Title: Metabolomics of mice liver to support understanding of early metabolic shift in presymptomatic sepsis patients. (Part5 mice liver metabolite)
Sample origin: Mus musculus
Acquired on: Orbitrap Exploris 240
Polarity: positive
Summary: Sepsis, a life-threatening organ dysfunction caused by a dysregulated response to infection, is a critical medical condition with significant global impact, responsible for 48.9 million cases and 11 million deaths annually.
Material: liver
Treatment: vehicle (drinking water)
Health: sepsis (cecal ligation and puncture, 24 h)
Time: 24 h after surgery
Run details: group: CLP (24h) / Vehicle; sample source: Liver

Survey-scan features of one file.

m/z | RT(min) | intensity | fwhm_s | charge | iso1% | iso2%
237.181 | 1.28 | 9.7e5 | 3 | 1 | 13 | -
140.068 | 1.28 | 1.6e5 | 5 | - | - | -
289.162 | 1.28 | 1.4e5 | 9 | - | - | -
310.113 | 1.28 | 1.2e5 | 3 | - | - | -
274.092 | 1.28 | 9.4e4 | 3 | - | - | -
156.042 | 1.29 | 3.0e5 | 3 | - | - | -
132.102 | 1.29 | 1.2e5 | 11 | - | - | -
219.170 | 1.29 | 1.2e5 | 3 | - | - | -
159.076 | 1.30 | 6.2e5 | 3 | - | - | -
166.053 | 1.30 | 5.7e5 | 3 | - | - | -
176.103 | 1.30 | 5.5e5 | 3 | - | - | -
233.063 | 1.30 | 2.1e5 | 5 | - | - | -
210.097 | 1.30 | 1.3e5 | 3 | - | - | -
148.097 | 1.30 | 9.4e4 | 5 | - | - | -
189.087 | 1.30 | 9.3e4 | 4 | - | - | -
146.081 | 1.31 | 2.8e5 | 5 | - | - | -
250.985 | 1.31 | 1.2e5 | 3 | - | - | -
168.087 | 1.32 | 7.2e5 | 3 | - | - | -
150.076 | 1.32 | 2.2e5 | 3 | - | - | -
133.050 | 1.32 | 1.7e5 | 3 | - | - | -
262.103 | 1.32 | 1.6e5 | 5 | - | - | -
189.016 | 1.32 | 1.5e5 | 3 | - | - | -
259.086 | 1.32 | 1.3e5 | 2 | - | - | -
196.082 | 1.32 | 9.9e4 | 3 | - | - | -
132.066 | 1.32 | 9.1e4 | 3 | - | - | -
222.097 | 1.33 | 1.1e6 | 3 | - | - | -
218.114 | 1.33 | 1.1e6 | 3 | - | - | -
198.089 | 1.33 | 6.8e5 | 3 | - | - | -
138.055 | 1.33 | 5.0e5 | 3 | - | - | -
168.066 | 1.33 | 4.3e5 | 3 | - | - | -
465.169 | 1.33 | 4.0e5 | 3 | - | - | -
177.087 | 1.33 | 3.8e5 | 3 | - | - | -
69.045 | 1.33 | 3.2e5 | 4 | - | - | -
147.076 | 1.33 | 3.1e5 | 3 | - | - | -
144.065 | 1.33 | 2.0e5 | 5 | - | - | -
201.087 | 1.33 | 1.3e5 | 3 | - | - | -
286.961 | 1.33 | 9.5e4 | 3 | - | - | -
184.073 | 1.34 | 7.9e5 | 5 | - | - | -
74.096 | 1.34 | 2.2e5 | 17 | - | - | -
220.082 | 1.34 | 9.0e4 | 3 | - | - | -
170.092 | 1.36 | 6.5e5 | 3 | - | - | -
69.034 | 1.36 | 5.5e5 | 3 | - | - | -
276.167 | 1.36 | 3.7e5 | 3 | - | - | -
90.055 | 1.36 | 3.5e5 | 3 | - | - | -
303.178 | 1.36 | 2.0e5 | 2 | - | - | -
203.223 | 1.36 | 1.1e5 | 4 | - | - | -
159.051 | 1.37 | 5.1e5 | 4 | - | - | -
144.102 | 1.37 | 4.4e5 | 3 | - | - | -
116.045 | 1.37 | 3.4e5 | 3 | - | - | -
181.033 | 1.37 | 2.4e5 | 5 | - | - | -
68.050 | 1.37 | 1.5e5 | 5 | - | - | -
72.937 | 1.37 | 8.6e4 | 15 | - | - | -
114.055 | 1.38 | 8.7e5 | 3 | - | - | -
168.044 | 1.38 | 3.2e5 | 3 | - | - | -
115.037 | 1.38 | 1.8e5 | 5 | - | - | -
163.110 | 1.39 | 9.7e5 | 3 | - | - | -
69.137 | 1.39 | 8.2e5 | 3 | - | - | -
172.166 | 1.39 | 6.7e5 | 3 | - | - | -
203.086 | 1.39 | 5.6e5 | 4 | - | - | -
89.964 | 1.39 | 5.2e5 | 6 | - | - | -
111.148 | 1.39 | 5.2e5 | 3 | - | - | -
279.191 | 1.39 | 3.5e5 | 3 | - | - | -
275.135 | 1.39 | 2.2e5 | 3 | - | - | -
191.102 | 1.39 | 1.9e5 | 3 | - | - | -
158.962 | 1.39 | 1.4e5 | 20 | - | - | -
159.946 | 1.39 | 1.4e5 | 8 | - | - | -
129.066 | 1.40 | 3.7e5 | 4 | - | - | -
248.124 | 1.40 | 2.5e5 | 3 | - | - | -
313.310 | 1.40 | 1.9e5 | 291 | - | - | -
188.176 | 1.41 | 5.0e5 | 3 | - | - | -
257.247 | 1.41 | 1.8e5 | 240 | - | - | -
560.078 | 1.41 | 1.3e5 | 2 | - | - | -
121.954 | 1.41 | 9.4e4 | 5 | - | - | -
69.045 | 1.42 | 5.1e5 | 6 | - | - | -
138.055 | 1.42 | 4.3e5 | 2 | - | - | -
235.092 | 1.42 | 2.8e5 | 4 | - | - | -
304.162 | 1.44 | 6.2e5 | 4 | - | - | -
203.223 | 1.44 | 9.8e4 | 85 | - | - | -
278.128 | 1.45 | 1.4e5 | 3 | - | - | -
252.144 | 1.45 | 1.1e5 | 3 | - | - | -
222.097 | 1.46 | 5.5e5 | 6 | 1 | 11 | -
161.092 | 1.46 | 4.2e5 | 3 | - | - | -
221.113 | 1.46 | 1.7e5 | 3 | - | - | -
205.082 | 1.46 | 1.4e5 | 3 | - | - | -
215.995 | 1.47 | 6.2e5 | 3 | - | - | -
89.964 | 1.47 | 5.3e5 | 7 | - | - | -
162.076 | 1.47 | 4.5e5 | 3 | - | - | -
285.053 | 1.47 | 3.5e5 | 3 | - | - | -
118.943 | 1.47 | 1.7e5 | 38 | - | - | -
231.134 | 1.47 | 1.7e5 | 3 | - | - | -
120.066 | 1.49 | 3.3e5 | 3 | - | - | -
168.087 | 1.49 | 3.1e5 | 4 | - | - | -
249.063 | 1.49 | 1.2e5 | 3 | - | - | -
115.087 | 1.49 | 1.0e5 | 5 | - | - | -
173.042 | 1.51 | 5.0e5 | 3 | - | - | -
260.053 | 1.51 | 4.4e5 | 3 | - | - | -
126.055 | 1.51 | 3.6e5 | 3 | - | - | -
144.066 | 1.51 | 3.5e5 | 6 | - | - | -
465.169 | 1.51 | 3.4e5 | 3 | - | - | -
150.076 | 1.51 | 1.5e5 | 4 | - | - | -
294.118 | 1.51 | 1.4e5 | 3 | - | - | -
176.128 | 1.52 | 8.9e5 | 3 | - | - | -
69.045 | 1.52 | 5.9e5 | 61 | 1 | 5 | -
192.123 | 1.53 | 9.3e5 | 3 | - | - | -
224.113 | 1.53 | 1.4e5 | 3 | - | - | -
546.203 | 1.53 | 1.2e5 | 5 | - | - | -
187.058 | 1.53 | 9.8e4 | 3 | - | - | -
87.044 | 1.54 | 9.8e5 | 3 | - | - | -
147.076 | 1.54 | 8.0e5 | 3 | - | - | -
133.074 | 1.54 | 6.7e5 | 2 | - | - | -
134.027 | 1.54 | 6.5e5 | 2 | - | - | -
162.956 | 1.54 | 6.4e5 | 3 | - | - | -
186.112 | 1.54 | 5.7e5 | 3 | - | - | -
218.150 | 1.54 | 3.2e5 | 2 | - | - | -
252.144 | 1.54 | 2.8e5 | 2 | - | - | -
102.055 | 1.54 | 2.5e5 | 3 | - | - | -
88.022 | 1.54 | 2.2e5 | 3 | - | - | -
232.118 | 1.54 | 2.1e5 | 2 | - | - | -
163.940 | 1.54 | 1.9e5 | 8 | - | - | -
162.076 | 1.54 | 1.9e5 | 3 | - | - | -
161.092 | 1.54 | 1.6e5 | 3 | - | - | -
134.961 | 1.54 | 1.6e5 | 21 | - | - | -
119.959 | 1.54 | 1.6e5 | 4 | - | - | -
187.071 | 1.54 | 1.3e5 | 3 | - | - | -
97.028 | 1.54 | 1.1e5 | 2 | - | - | -
130.050 | 1.54 | 1.0e5 | 3 | - | - | -
146.937 | 1.54 | 1.0e5 | 9 | - | - | -
166.107 | 1.54 | 9.9e4 | 3 | - | - | -
232.002 | 1.54 | 9.6e4 | 3 | - | - | -
249.156 | 1.54 | 8.7e4 | 3 | - | - | -
191.103 | 1.55 | 6.0e5 | 3 | - | - | -
201.087 | 1.55 | 5.6e5 | 3 | - | - | -
244.166 | 1.55 | 4.5e5 | 2 | - | - | -
249.108 | 1.55 | 4.4e5 | 2 | - | - | -
74.096 | 1.55 | 2.8e5 | 3 | - | - | -
276.119 | 1.55 | 2.7e5 | 2 | - | - | -
218.114 | 1.55 | 2.6e5 | 3 | - | - | -
176.092 | 1.55 | 2.5e5 | 3 | - | - | -
158.081 | 1.55 | 2.3e5 | 3 | - | - | -
148.060 | 1.55 | 2.2e5 | 3 | - | - | -
298.151 | 1.55 | 2.1e5 | 2 | - | - | -
172.992 | 1.55 | 1.7e5 | 25 | - | - | -
276.192 | 1.55 | 1.6e5 | 2 | - | - | -
200.103 | 1.55 | 1.6e5 | 3 | - | - | -
188.128 | 1.55 | 1.2e5 | 3 | - | - | -
111.055 | 1.55 | 1.0e5 | 4 | - | - | -
292.103 | 1.56 | 2.1e5 | 3 | - | - | -
260.197 | 1.56 | 1.0e5 | 3 | - | - | -
190.107 | 1.56 | 9.8e4 | 4 | - | - | -
210.061 | 1.58 | 8.0e5 | 3 | - | - | -
255.145 | 1.58 | 6.2e5 | 3 | 1 | 12 | -
215.016 | 1.58 | 2.0e5 | 4 | - | - | -
169.097 | 1.58 | 1.3e5 | 4 | - | - | -
102.091 | 1.59 | 3.4e5 | 4 | - | - | -
84.044 | 1.59 | 2.6e5 | 10 | - | - | -
178.072 | 1.59 | 1.7e5 | 4 | - | - | -
252.078 | 1.60 | 1.6e5 | 3 | - | - | -
523.104 | 1.60 | 1.5e5 | 3 | - | - | -
237.090 | 1.60 | 9.3e4 | 3 | - | - | -
132.102 | 1.61 | 8.2e5 | 4 | 1 | 6 | 10
521.106 | 1.61 | 2.9e5 | 3 | - | - | -
292.018 | 1.61 | 2.7e5 | 4 | - | - | -
277.103 | 1.61 | 2.5e5 | 4 | - | - | -
259.092 | 1.61 | 2.1e5 | 4 | - | - | -
294.016 | 1.61 | 1.1e5 | 4 | - | - | -
365.105 | 1.61 | 9.1e4 | 4 | - | - | -
260.124 | 1.61 | 8.9e4 | 3 | - | - | -
84.044 | 1.63 | 3.5e5 | 8 | 1 | 5 | -
116.107 | 1.63 | 1.2e5 | 4 | - | - | -
175.108 | 1.65 | 2.6e5 | 4 | - | - | -
217.118 | 1.66 | 2.5e5 | 4 | - | - | -
288.228 | 1.66 | 1.7e5 | 4 | - | - | -
217.068 | 1.67 | 8.7e4 | 4 | - | - | -
89.964 | 1.68 | 6.3e5 | 13 | - | - | -
88.076 | 1.68 | 2.3e5 | 15 | - | - | -
188.115 | 1.68 | 1.4e5 | 3 | - | - | -
375.224 | 1.68 | 1.0e5 | 4 | - | - | -
74.096 | 1.70 | 7.0e5 | 8 | 1 | 9 | -
80.049 | 1.70 | 4.8e5 | 12 | - | - | -
260.172 | 1.70 | 1.6e5 | 3 | - | - | -
189.123 | 1.72 | 6.3e5 | 3 | 1 | 9 | -
248.113 | 1.72 | 2.2e5 | 3 | - | - | -
248.160 | 1.72 | 1.6e5 | 4 | - | - | -
95.060 | 1.72 | 1.3e5 | 4 | - | - | -
190.144 | 1.72 | 1.2e5 | 4 | - | - | -
131.118 | 1.72 | 8.7e4 | 166 | - | - | -
73.969 | 1.75 | 3.2e5 | 17 | - | - | -
204.147 | 1.75 | 3.1e5 | 4 | - | - | -
127.073 | 1.75 | 1.3e5 | 4 | - | - | -
302.067 | 1.76 | 2.9e5 | 4 | - | - | -
281.107 | 1.76 | 2.2e5 | 2 | - | - | -
119.959 | 1.76 | 1.3e5 | 15 | - | - | -
158.129 | 1.76 | 8.7e4 | 4 | - | - | -
187.108 | 1.77 | 8.2e5 | 4 | 1 | 9 | -
462.825 | 1.77 | 1.1e5 | 10 | - | - | -
232.129 | 1.78 | 4.4e5 | 4 | - | - | -
147.076 | 1.78 | 2.1e5 | 4 | - | - | -
317.193 | 1.78 | 1.4e5 | 4 | - | - | -
173.092 | 1.78 | 1.2e5 | 3 | - | - | -
179.128 | 1.78 | 1.1e5 | 18 | 2 | 18 | -
